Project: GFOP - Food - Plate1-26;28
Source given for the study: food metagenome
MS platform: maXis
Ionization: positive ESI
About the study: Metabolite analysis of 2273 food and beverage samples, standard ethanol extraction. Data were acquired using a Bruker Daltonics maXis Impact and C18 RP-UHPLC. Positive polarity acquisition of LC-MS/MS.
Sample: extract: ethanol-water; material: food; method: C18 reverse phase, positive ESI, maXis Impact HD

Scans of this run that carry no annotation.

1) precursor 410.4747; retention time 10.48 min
        mz  Abundance
---------------------
    86.099          3
   102.092          3
   125.001          4
   131.000          3
   140.989          2
   142.978          3
   144.998          3
   163.018          5
   167.007          3
   174.992          4
   181.028          6
   184.075         12
   185.011          3
   186.222          4
   189.006          5
   191.005          3
   214.249          3
   225.027          3
   410.475        100

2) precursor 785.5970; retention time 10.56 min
        mz  Abundance
---------------------
    86.098          3
   146.982         16
   164.009          2
   184.074        100
   185.077          5
   478.332          3
   502.334          5
   575.512          2
   576.512          4
   577.510          5
   597.492          2
   598.495          7
   599.498          7
   649.519          5
   722.488          5
   723.492          8
   724.494          2
   781.559          4
   782.565         19
   783.573          6

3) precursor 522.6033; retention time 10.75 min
        mz  Abundance
---------------------
   184.073         30
   185.079          6
   381.327          5
   520.586         13
   522.600        100

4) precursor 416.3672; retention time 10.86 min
        mz  Abundance
---------------------
   123.081          3
   150.069         19
   151.076        100
   152.081         15
   153.087          4
   164.086          7
   177.094          5
   191.107         16
   192.114          3
   416.366         21

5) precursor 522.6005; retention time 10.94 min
        mz  Abundance
---------------------
   184.076         15
   270.322          6
   522.601        100

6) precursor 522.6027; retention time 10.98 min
        mz  Abundance
---------------------
   184.074         11
   381.329          3
   382.335          3
   520.582          5
   522.603        100

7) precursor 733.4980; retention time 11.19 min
        mz  Abundance
---------------------
   164.013          6
   184.075         57
   185.074          4
   255.238         14
   283.268         14
   694.498          5
   731.580          5
   733.496        100

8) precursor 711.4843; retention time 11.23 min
        mz  Abundance
---------------------
   255.234         10
   283.260          6
   293.282          3
   337.275         19
   378.280          5
   711.484        100

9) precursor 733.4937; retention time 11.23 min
        mz  Abundance
---------------------
   184.073         72
   255.230          7
   283.266          7
   693.490          8
   733.496        100

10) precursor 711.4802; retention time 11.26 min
        mz  Abundance
---------------------
   255.234          9
   283.269          9
   337.275         21
   338.278          6
   573.500          5
   711.482        100

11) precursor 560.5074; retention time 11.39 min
        mz  Abundance
---------------------
   559.428          5
   559.522         11
   560.425          3
   560.507        100

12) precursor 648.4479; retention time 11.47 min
        mz  Abundance
---------------------
   264.272          6
   648.449        100

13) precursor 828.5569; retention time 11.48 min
        mz  Abundance
---------------------
   184.074          5
   283.266         26
   828.559        100

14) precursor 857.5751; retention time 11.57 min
        mz  Abundance
---------------------
   283.267         40
   284.267          7
   788.565          3
   855.118          3
   855.593          6
   857.582        100

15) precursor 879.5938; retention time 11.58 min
        mz  Abundance
---------------------
   283.266         41
   305.982         11
   876.093          8
   879.591        100

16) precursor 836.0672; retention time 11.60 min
        mz  Abundance
---------------------
   283.265         28
   284.269          6
   780.565          2
   833.090          2
   833.590          3
   836.067        100

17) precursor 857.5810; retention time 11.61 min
        mz  Abundance
---------------------
   283.265         27
   284.268          4
   788.558          3
   857.580        100

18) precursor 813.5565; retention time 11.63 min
        mz  Abundance
---------------------
   177.113          2
   239.235          1
   283.266         25
   284.270          5
   285.272          1
   675.534          1
   769.478          1
   810.606          1
   811.068          1
   811.577          2
   813.554        100

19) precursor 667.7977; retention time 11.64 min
        mz  Abundance
---------------------
   380.761          4
   652.447          4
   665.544          6
   667.792        100

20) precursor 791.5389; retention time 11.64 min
        mz  Abundance
---------------------
   133.085          2
   146.982          7
   184.073          4
   279.272          2
   283.267         25
   284.270          6
   481.275          1
   584.507          1
   605.489          3
   649.489          2
   649.531          6
   650.530          1
   729.494         11
   730.495          7
   731.513          2
   763.523          2
   788.567         12
   789.550          6
   791.543        100

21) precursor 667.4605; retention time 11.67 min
        mz  Abundance
---------------------
   505.342          3
   621.429          4
   665.540         10
   667.462        100

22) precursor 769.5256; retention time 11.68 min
        mz  Abundance
---------------------
   120.968          3
   164.010          6
   184.075         76
   185.078          6
   283.268         22
   284.271          5
   603.537          3
   604.543          2
   625.518          3
   626.524          3
   627.545          3
   723.498          2
   727.471          2
   766.550          4
   766.580          5
   767.561          4
   769.527        100

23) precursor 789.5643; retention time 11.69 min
        mz  Abundance
---------------------
    86.097          3
    89.062          3
   146.984         26
   164.012          4
   184.075         60
   185.077          7
   186.078          4
   239.243          4
   279.267          7
   283.266        100
   284.269         17
   285.271          4
   583.518          4
   605.496          7
   649.523          9
   650.528          5
   675.476          4
   729.493         46
   730.496         13
   731.487          7
   785.603          5
   786.528          4
   786.614          5
   787.617          4
   789.570         11

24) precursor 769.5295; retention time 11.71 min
        mz  Abundance
---------------------
   120.967          3
   164.007          4
   184.075         40
   185.079          4
   283.266         22
   284.268          4
   311.306          1
   603.541          2
   604.541          1
   625.526          3
   626.518          1
   627.534          1
   629.499          1
   723.501          2
   724.506          1
   727.475          1
   766.558          4
   767.485          1
   767.548          3
   767.582          2
   769.528        100

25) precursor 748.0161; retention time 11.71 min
        mz  Abundance
---------------------
   109.101          1
   119.086          1
   120.969          1
   135.121          1
   164.012          1
   184.074          1
   239.242          1
   263.235          1
   283.267         22
   284.268          4
   306.281          1
   311.295          1
   338.279          1
   359.258          2
   361.275          2
   389.311          2
   603.543          8
   604.550          6
   605.547          2
   675.467          1
   702.463          1
   719.517          1
   744.497          1
   745.534          1
   748.016        100

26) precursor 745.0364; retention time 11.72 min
        mz  Abundance
---------------------
   109.102          7
   133.091          3
   151.148          3
   164.011          6
   184.074         18
   239.243          3
   255.233          4
   283.267        100
   284.271         22
   306.283          5
   359.261          6
   600.505          3
   603.547         63
   604.489          5
   604.545         35
   605.543         11
   625.360          4
   701.456         10
   741.584          6
   742.598          3

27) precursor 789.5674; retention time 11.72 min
        mz  Abundance
---------------------
   146.982         22
   164.013          4
   184.076         73
   185.081         10
   239.242          4
   279.275         11
   283.266        100
   284.273         14
   499.369          4
   584.528          4
   605.504         11
   607.404          5
   649.517          6
   729.495         53
   730.500         17
   747.512          5
   748.018          4
   786.594         14
   787.609          7
   789.567         20

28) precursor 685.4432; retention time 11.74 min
        mz  Abundance
---------------------
   665.471          1
   681.972          1
   682.981          1
   685.445        100

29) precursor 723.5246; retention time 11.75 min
        mz  Abundance
---------------------
   283.267         26
   284.271          7
   359.265          4
   495.274          4
   551.330          4
   607.402          3
   608.406          3
   663.466          3
   664.466          3
   685.334          2
   685.446        100
   686.447         32
   687.449          6

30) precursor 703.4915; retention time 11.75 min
        mz  Abundance
---------------------
   283.267         21
   284.268          4
   439.211          4
   495.272         13
   551.338         15
   607.400         23
   663.464         23
   664.486          2
   701.422          4
   701.540          3
   703.491        100

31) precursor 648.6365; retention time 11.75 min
        mz  Abundance
---------------------
   252.272         11
   253.281          3
   264.272        100
   265.275         26
   282.283         15
   283.279          4
   612.608          2
   630.627          9
   631.629          4
   645.599          2

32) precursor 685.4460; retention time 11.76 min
        mz  Abundance
---------------------
   681.975          1
   685.445        100

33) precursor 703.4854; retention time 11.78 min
        mz  Abundance
---------------------
   283.268         14
   284.271          3
   439.213          4
   495.271         34
   496.275          3
   551.336         49
   552.342          5
   607.399         54
   608.404          3
   663.462         39
   664.473          2
   701.419         10
   703.489        100

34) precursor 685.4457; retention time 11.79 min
        mz  Abundance
---------------------
   681.978          1
   685.445        100

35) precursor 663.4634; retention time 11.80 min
        mz  Abundance
---------------------
   383.144          7
   439.207         32
   440.213          7
   495.273        100
   496.275         33
   497.282          6
   551.336         79
   552.341         25
   553.343          6
   607.400         47
   608.406         19
   609.406          4
   659.963          2
   663.460         17

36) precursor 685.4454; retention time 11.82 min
        mz  Abundance
---------------------
   681.976          2
   682.479          2
   682.981          1
   685.445        100

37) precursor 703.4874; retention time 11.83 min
        mz  Abundance
---------------------
   239.247          1
   283.266         13
   284.270          2
   285.274          1
   439.214          1
   495.200          1
   495.273          9
   496.276          2
   551.337          9
   607.400          9
   663.462          7
   701.418          1
   703.487        100

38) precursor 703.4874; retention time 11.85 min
        mz  Abundance
---------------------
   239.240          1
   283.265         14
   284.271          3
   495.269          3
   551.341          3
   607.395          3
   663.464          1
   701.547          1
   703.486        100

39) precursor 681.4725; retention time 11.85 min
        mz  Abundance
---------------------
   200.124          1
   283.265         11
   284.272          2
   439.210          1
   495.274          3
   496.272          1
   551.336          5
   552.343          2
   607.399          4
   608.393          2
   663.456          4
   679.478          1
   681.474        100

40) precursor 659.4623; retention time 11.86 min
        mz  Abundance
---------------------
   283.267         14
   284.271          2
   495.267          2
   551.334          2
   659.460        100
